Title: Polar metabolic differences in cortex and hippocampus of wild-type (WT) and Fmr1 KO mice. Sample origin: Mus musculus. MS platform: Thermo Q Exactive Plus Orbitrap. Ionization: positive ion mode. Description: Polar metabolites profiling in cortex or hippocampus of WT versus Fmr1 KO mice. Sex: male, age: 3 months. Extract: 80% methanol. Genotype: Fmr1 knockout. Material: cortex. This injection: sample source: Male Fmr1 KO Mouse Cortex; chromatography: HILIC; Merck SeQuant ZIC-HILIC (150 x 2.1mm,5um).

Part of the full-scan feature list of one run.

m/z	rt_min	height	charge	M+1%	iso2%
625.122	2.19	2.2e5	-	-	-
625.163	2.19	2.2e5	-	-	-
714.423	2.19	1.6e5	-	-	-
174.076	2.19	1.3e5	-	-	-
212.084	2.19	1.3e5	-	-	-
267.134	2.19	1.1e5	-	-	-
237.123	2.19	9.0e4	-	-	-
180.102	2.19	5.1e4	-	-	-
165.112	2.19	4.6e4	-	-	-
217.154	2.21	1.9e5	-	-	-
213.094	2.21	9.3e4	-	-	-
126.091	2.21	7.7e4	-	-	-
295.165	2.21	7.4e4	-	-	-
300.192	2.21	5.4e4	-	-	-
235.111	2.21	5.2e4	-	-	-
219.080	2.23	2.8e5	-	-	-
212.087	2.23	1.4e5	-	-	-
140.082	2.23	3.9e4	-	-	-
190.107	2.26	3.8e5	-	-	-
231.043	2.26	1.3e5	-	-	-
304.212	2.26	7.8e4	-	-	-
156.077	2.26	4.6e4	-	-	-
222.116	2.28	6.8e4	-	-	-
138.091	2.28	6.7e4	-	-	-
118.090	2.28	4.2e4	-	-	-
232.190	2.31	2.4e5	-	-	-
194.085	2.33	4.5e5	-	-	-
275.106	2.33	2.2e5	-	-	-
222.079	2.33	6.7e4	-	-	-
146.165	2.33	5.3e4	-	-	-
852.797	2.33	4.5e4	-	-	-
253.216	2.33	4.3e4	-	-	-
206.154	2.36	8.4e4	-	-	-
449.348	2.36	7.1e4	-	-	-
98.072	2.36	6.6e4	-	-	-
118.083	2.36	4.7e4	-	-	-
127.123	2.36	4.6e4	-	-	-
184.181	2.36	4.1e4	-	-	-
212.164	2.36	4.1e4	-	-	-
174.149	2.36	3.8e4	-	-	-
223.096	2.36	3.0e4	-	-	-
156.102	2.38	8.3e4	-	-	-
215.094	2.38	6.9e4	-	-	-
567.553	2.38	6.0e4	-	-	-
324.217	2.38	4.4e4	-	-	-
147.076	2.38	3.9e4	-	-	-
202.107	2.40	6.7e4	-	-	-
810.598	2.40	4.9e4	-	-	-
124.087	2.43	1.1e5	-	-	-
383.228	2.43	5.3e4	-	-	-
350.171	2.45	4.2e5	1	21	-
203.139	2.45	3.1e5	-	-	-
162.058	2.45	1.7e5	-	-	-
142.086	2.45	1.1e5	-	-	-
105.070	2.45	5.3e4	-	-	-
76.076	2.45	4.7e4	-	-	-
167.107	2.45	4.2e4	-	-	-
183.113	2.45	3.8e4	-	-	-
201.123	2.45	3.5e4	-	-	-
255.232	2.45	3.3e4	-	-	-
83.061	2.48	3.8e5	-	-	-
72.045	2.48	6.0e4	-	-	-
104.053	2.48	5.8e4	-	-	-
118.091	2.48	5.2e4	-	-	-
878.814	2.48	5.0e4	-	-	-
217.107	2.48	4.8e4	-	-	-
206.048	2.48	4.6e4	-	-	-
389.345	2.48	4.0e4	-	-	-
210.029	2.48	3.9e4	-	-	-
229.155	2.48	3.6e4	-	-	-
242.175	2.48	3.6e4	-	-	-
151.096	2.50	2.8e5	-	-	-
192.069	2.50	2.1e5	-	-	-
169.097	2.50	6.0e4	-	-	-
251.200	2.50	5.4e4	-	-	-
220.133	2.50	5.1e4	-	-	-
212.110	2.50	3.9e4	-	-	-
122.081	2.53	2.8e5	-	-	-
298.346	2.53	1.0e5	-	-	-
118.083	2.53	4.6e4	-	-	-
101.116	2.53	4.2e4	-	-	-
137.071	2.53	3.9e4	-	-	-
243.087	2.55	5.7e4	-	-	-
180.067	2.55	3.7e4	-	-	-
204.142	2.55	3.6e4	-	-	-
103.956	2.57	5.9e5	-	-	-
105.954	2.57	3.3e5	-	-	-
226.913	2.57	2.6e5	-	-	-
224.914	2.57	2.6e5	-	-	-
444.404	2.57	1.1e5	-	-	-
373.322	2.57	8.0e4	-	-	-
941.472	2.57	7.6e4	2	59	-
280.036	2.57	7.2e4	-	-	-
113.071	2.57	6.4e4	-	-	-
174.058	2.57	6.3e4	-	-	-
236.027	2.57	6.3e4	-	-	-
276.096	2.57	6.1e4	-	-	-
352.182	2.57	5.1e4	-	-	-
199.217	2.57	4.6e4	-	-	-
160.097	2.57	4.3e4	-	-	-
251.070	2.57	4.2e4	-	-	-
221.075	2.57	3.4e4	-	-	-
115.063	2.57	3.4e4	-	-	-
245.149	2.57	3.3e4	-	-	-
124.112	2.57	2.9e4	-	-	-
139.123	2.60	3.8e5	1	11	-
114.128	2.60	2.5e5	-	-	-
216.157	2.60	2.1e5	-	-	-
156.158	2.60	1.8e5	-	-	-
156.042	2.60	1.5e5	-	-	-
409.271	2.60	1.5e5	-	-	-
191.085	2.60	1.3e5	-	-	-
112.087	2.60	1.1e5	-	-	-
110.072	2.60	8.0e4	-	-	-
183.095	2.60	7.6e4	-	-	-
141.139	2.60	7.5e4	-	-	-
107.071	2.60	7.0e4	-	-	-
176.020	2.60	6.1e4	-	-	-
153.139	2.60	6.0e4	-	-	-
449.348	2.60	5.9e4	-	-	-
165.102	2.60	5.9e4	-	-	-
188.107	2.60	5.3e4	-	-	-
134.060	2.60	5.2e4	-	-	-
245.165	2.60	5.2e4	-	-	-
151.087	2.60	5.0e4	-	-	-
130.123	2.60	4.8e4	-	-	-
209.107	2.60	4.7e4	-	-	-
145.134	2.60	4.6e4	-	-	-
202.123	2.60	4.6e4	-	-	-
234.185	2.60	4.1e4	-	-	-
145.069	2.60	3.7e4	-	-	-
163.087	2.60	3.4e4	-	-	-
168.069	2.62	4.2e5	-	-	-
212.091	2.62	2.1e5	-	-	-
243.185	2.62	1.8e5	-	-	-
124.076	2.62	6.5e4	-	-	-
188.129	2.62	5.9e4	-	-	-
265.272	2.62	5.4e4	-	-	-
212.128	2.62	5.3e4	-	-	-
157.097	2.62	5.2e4	-	-	-
198.055	2.62	5.2e4	-	-	-
129.066	2.62	4.2e4	-	-	-
233.059	2.62	3.7e4	-	-	-
143.082	2.62	3.6e4	-	-	-
100.076	2.65	2.1e5	-	-	-
128.071	2.65	1.0e5	-	-	-
255.065	2.65	9.0e4	-	-	-
144.138	2.65	8.4e4	-	-	-
286.958	2.65	7.8e4	-	-	-
116.107	2.65	6.6e4	-	-	-
152.107	2.65	5.0e4	-	-	-
163.075	2.65	4.9e4	-	-	-
393.297	2.65	4.9e4	-	-	-
136.112	2.65	4.3e4	-	-	-
225.196	2.65	4.1e4	-	-	-
152.057	2.65	4.1e4	-	-	-
281.247	2.65	3.7e4	-	-	-
95.050	2.65	3.6e4	-	-	-
123.117	2.65	3.5e4	-	-	-
147.984	2.67	8.2e4	-	-	-
121.966	2.67	7.2e4	-	-	-
114.055	2.67	5.9e4	-	-	-
137.060	2.67	4.6e4	-	-	-
223.108	2.67	4.5e4	-	-	-
222.112	2.67	4.4e4	-	-	-
85.051	2.67	3.7e4	-	-	-
354.409	2.67	3.6e4	-	-	-
264.268	2.70	3.4e5	-	-	-
531.533	2.70	2.7e5	-	-	-
284.295	2.70	2.0e5	-	-	-
152.071	2.70	1.2e5	-	-	-
528.513	2.70	7.2e4	-	-	-
140.011	2.70	6.8e4	-	-	-
126.055	2.70	6.5e4	-	-	-
168.065	2.70	5.7e4	-	-	-
663.453	2.70	5.3e4	-	-	-
272.185	2.70	4.6e4	-	-	-
149.060	2.70	4.5e4	-	-	-
167.082	2.70	4.5e4	-	-	-
191.111	2.70	4.5e4	-	-	-
316.186	2.70	4.3e4	-	-	-
99.044	2.70	3.2e4	-	-	-
206.139	2.72	2.2e5	-	-	-
134.081	2.72	1.8e5	-	-	-
127.087	2.72	7.6e4	-	-	-
128.054	2.72	6.3e4	-	-	-
146.081	2.72	6.1e4	-	-	-
174.022	2.72	6.1e4	-	-	-
153.102	2.72	3.6e4	-	-	-
206.067	2.74	7.9e4	-	-	-
116.062	2.74	5.8e4	-	-	-
81.070	2.74	5.4e4	-	-	-
371.192	2.74	5.1e4	-	-	-
122.071	2.74	4.7e4	-	-	-
182.009	2.74	4.1e4	-	-	-
149.096	2.74	3.9e4	-	-	-
357.213	2.77	7.4e4	-	-	-
105.045	2.77	6.4e4	-	-	-
112.076	2.77	5.6e4	-	-	-
109.076	2.77	5.2e4	-	-	-
298.274	2.77	4.3e4	-	-	-
73.077	2.79	1.5e5	-	-	-
120.102	2.79	9.9e4	-	-	-
284.961	2.79	9.5e4	-	-	-
105.074	2.79	7.3e4	-	-	-
130.086	2.82	2.9e5	-	-	-
90.055	2.82	9.2e4	-	-	-
132.089	2.82	8.9e4	-	-	-
175.131	2.82	8.1e4	-	-	-
100.040	2.82	4.3e4	-	-	-
312.362	2.82	3.5e4	-	-	-
143.118	2.84	1.7e5	-	-	-
111.056	2.84	1.3e5	-	-	-
118.123	2.84	8.5e4	-	-	-
144.102	2.84	8.1e4	-	-	-
120.089	2.84	5.2e4	-	-	-
324.217	2.84	4.2e4	-	-	-
210.197	2.86	7.3e4	-	-	-
261.121	2.86	6.3e4	-	-	-
199.108	2.86	5.0e4	-	-	-
124.063	2.89	9.8e4	-	-	-
286.237	2.89	8.8e4	-	-	-
95.061	2.91	2.4e5	-	-	-
169.133	2.91	8.2e4	-	-	-
103.956	2.94	6.4e5	-	-	-
115.087	2.94	4.0e5	-	-	-
114.128	2.94	3.5e5	-	-	-
172.112	2.94	3.5e5	-	-	-
131.064	2.94	3.3e5	-	-	-
183.186	2.94	3.2e5	-	-	-
200.201	2.94	2.9e5	-	-	-
530.529	2.94	2.8e5	-	-	-
73.077	2.94	2.3e5	-	-	-
85.076	2.94	2.2e5	-	-	-
200.143	2.94	1.9e5	-	-	-
198.128	2.94	1.8e5	-	-	-
213.160	2.94	1.7e5	-	-	-
125.107	2.94	1.6e5	-	-	-
131.118	2.94	1.4e5	-	-	-
133.076	2.94	1.2e5	-	-	-
87.092	2.94	1.2e5	-	-	-
83.086	2.94	1.1e5	-	-	-
89.071	2.94	1.1e5	-	-	-
98.060	2.94	9.9e4	-	-	-
316.284	2.94	8.8e4	-	-	-
241.180	2.94	7.9e4	-	-	-
123.046	2.96	5.2e5	-	-	-
92.037	2.96	4.9e5	-	-	-
243.185	2.96	4.5e5	-	-	-
79.042	2.96	3.3e5	-	-	-
417.376	2.96	1.3e5	-	-	-
123.067	2.98	4.6e5	-	-	-
83.050	2.98	9.4e4	-	-	-
136.039	3.01	6.4e5	-	-	-
78.034	3.01	3.7e5	-	-	-
105.045	3.01	2.8e5	-	-	-
84.081	3.01	1.1e5	-	-	-
204.069	3.01	8.6e4	-	-	-
237.196	3.01	8.0e4	-	-	-
202.180	3.03	3.8e5	-	-	-
102.128	3.03	1.8e5	-	-	-
164.082	3.03	1.0e5	-	-	-
97.147	3.03	5.4e4	-	-	-
119.086	3.06	5.7e5	-	-	-
128.071	3.06	1.4e5	-	-	-
106.029	3.06	1.3e5	-	-	-
326.207	3.06	1.1e5	-	-	-
167.093	3.08	5.0e5	-	-	-
200.184	3.08	3.0e5	-	-	-
79.042	3.08	2.9e5	-	-	-
123.065	3.10	4.4e5	-	-	-
123.010	3.10	3.2e5	-	-	-
123.073	3.10	3.0e5	-	-	-
123.032	3.10	2.6e5	-	-	-
131.064	3.10	1.7e5	-	-	-
154.050	3.10	1.3e5	-	-	-
204.123	3.10	1.1e5	-	-	-
79.022	3.10	1.1e5	-	-	-
98.072	3.10	9.8e4	-	-	-
137.107	3.10	9.3e4	-	-	-
529.297	3.10	8.2e4	-	-	-
286.176	3.10	8.2e4	-	-	-
119.090	3.13	4.2e5	-	-	-
120.066	3.13	1.5e5	-	-	-
80.051	3.13	8.1e4	-	-	-
411.168	3.13	7.3e4	-	-	-
103.956	3.15	3.9e5	-	-	-
170.092	3.15	1.7e5	-	-	-
275.106	3.15	1.4e5	-	-	-
127.123	3.15	9.8e4	-	-	-
659.238	3.15	5.7e4	-	-	-
183.186	3.17	4.1e5	-	-	-
243.185	3.17	3.7e5	-	-	-
168.069	3.17	3.5e5	-	-	-
143.118	3.17	2.9e5	-	-	-
133.076	3.17	2.5e5	-	-	-
409.271	3.17	2.1e5	-	-	-
290.074	3.17	1.9e5	-	-	-
125.071	3.17	1.6e5	-	-	-
156.042	3.17	1.6e5	-	-	-
153.139	3.17	1.2e5	-	-	-
245.165	3.17	1.1e5	-	-	-
138.055	3.17	1.1e5	-	-	-
217.106	3.17	9.2e4	-	-	-
218.211	3.17	8.8e4	-	-	-
373.321	3.17	8.4e4	-	-	-
111.056	3.17	8.1e4	-	-	-
108.081	3.17	6.3e4	-	-	-
110.072	3.20	1.1e5	-	-	-
105.074	3.20	7.0e4	-	-	-
226.180	3.20	4.6e4	-	-	-
344.181	3.22	9.7e4	-	-	-
223.108	3.22	7.7e4	-	-	-
98.060	3.22	6.4e4	-	-	-
312.362	3.22	4.9e4	-	-	-
247.173	3.25	3.6e5	-	-	-
148.043	3.25	3.4e5	-	-	-
199.108	3.25	8.6e4	-	-	-
72.045	3.25	6.3e4	-	-	-
193.122	3.25	6.0e4	-	-	-
235.080	3.25	5.3e4	-	-	-
941.973	3.25	5.1e4	-	-	-
236.095	3.25	4.7e4	-	-	-
272.185	3.25	4.3e4	-	-	-
171.109	3.25	3.9e4	-	-	-
236.073	3.25	3.5e4	-	-	-
330.202	3.25	3.3e4	-	-	-
119.086	3.27	5.0e5	-	-	-
244.154	3.27	1.1e5	-	-	-
212.104	3.27	8.1e4	-	-	-
920.495	3.27	7.3e4	-	-	-
261.121	3.27	7.1e4	-	-	-
251.090	3.27	5.1e4	-	-	-
212.164	3.27	4.6e4	-	-	-
389.345	3.27	4.3e4	-	-	-
314.269	3.27	3.5e4	-	-	-
205.064	3.30	5.5e5	1	13	-
161.092	3.30	3.5e5	-	-	-
120.066	3.30	1.7e5	-	-	-
212.084	3.30	9.8e4	-	-	-
83.050	3.30	6.6e4	-	-	-
180.067	3.30	4.9e4	-	-	-
193.108	3.32	2.1e5	-	-	-
115.050	3.32	1.0e5	-	-	-
257.149	3.32	5.1e4	-	-	-
235.137	3.32	4.1e4	-	-	-
103.956	3.34	5.9e5	-	-	-
75.100	3.34	4.5e5	-	-	-
90.092	3.34	4.0e5	-	-	-
114.128	3.34	3.9e5	-	-	-
224.914	3.34	2.9e5	-	-	-
284.331	3.34	2.6e5	-	-	-
99.092	3.34	1.8e5	-	-	-
192.138	3.34	1.6e5	-	-	-
73.077	3.34	1.5e5	-	-	-
423.130	3.34	1.2e5	-	-	-
128.143	3.34	9.9e4	-	-	-
110.060	3.34	9.7e4	-	-	-
437.165	3.34	7.7e4	-	-	-
126.091	3.34	7.3e4	-	-	-
198.185	3.34	6.8e4	-	-	-
237.196	3.34	6.8e4	-	-	-
147.092	3.34	6.7e4	-	-	-
274.274	3.34	6.5e4	-	-	-
496.339	3.34	6.1e4	-	-	-
118.091	3.34	6.0e4	-	-	-
105.070	3.34	6.0e4	-	-	-
180.102	3.34	5.7e4	-	-	-
186.185	3.34	5.5e4	-	-	-
134.118	3.34	5.5e4	-	-	-
172.133	3.34	5.2e4	-	-	-
122.072	3.34	4.5e4	-	-	-
159.149	3.34	4.3e4	-	-	-
136.087	3.34	4.2e4	-	-	-
138.091	3.34	3.8e4	-	-	-
86.061	3.37	5.1e5	-	-	-
252.109	3.37	1.5e5	-	-	-
187.096	3.37	4.5e4	-	-	-
229.235	3.37	3.9e4	-	-	-
383.228	3.37	3.6e4	-	-	-
169.097	3.37	3.5e4	-	-	-
176.038	3.39	2.8e5	-	-	-
253.118	3.39	1.1e5	-	-	-
647.342	3.39	6.5e4	-	-	-
152.107	3.39	5.9e4	-	-	-
369.151	3.39	5.2e4	-	-	-
252.048	3.39	4.5e4	-	-	-
251.054	3.39	4.4e4	-	-	-
262.165	3.39	3.3e4	-	-	-
233.149	3.42	2.6e5	-	-	-
294.145	3.42	2.6e5	-	-	-
140.082	3.42	1.3e5	-	-	-
130.050	3.42	1.1e5	-	-	-
156.138	3.42	7.6e4	-	-	-
215.094	3.42	5.3e4	-	-	-
136.084	3.42	4.0e4	-	-	-
76.076	3.42	3.9e4	-	-	-
147.076	3.44	2.5e5	-	-	-
151.061	3.44	2.0e5	-	-	-
129.066	3.44	5.0e4	-	-	-
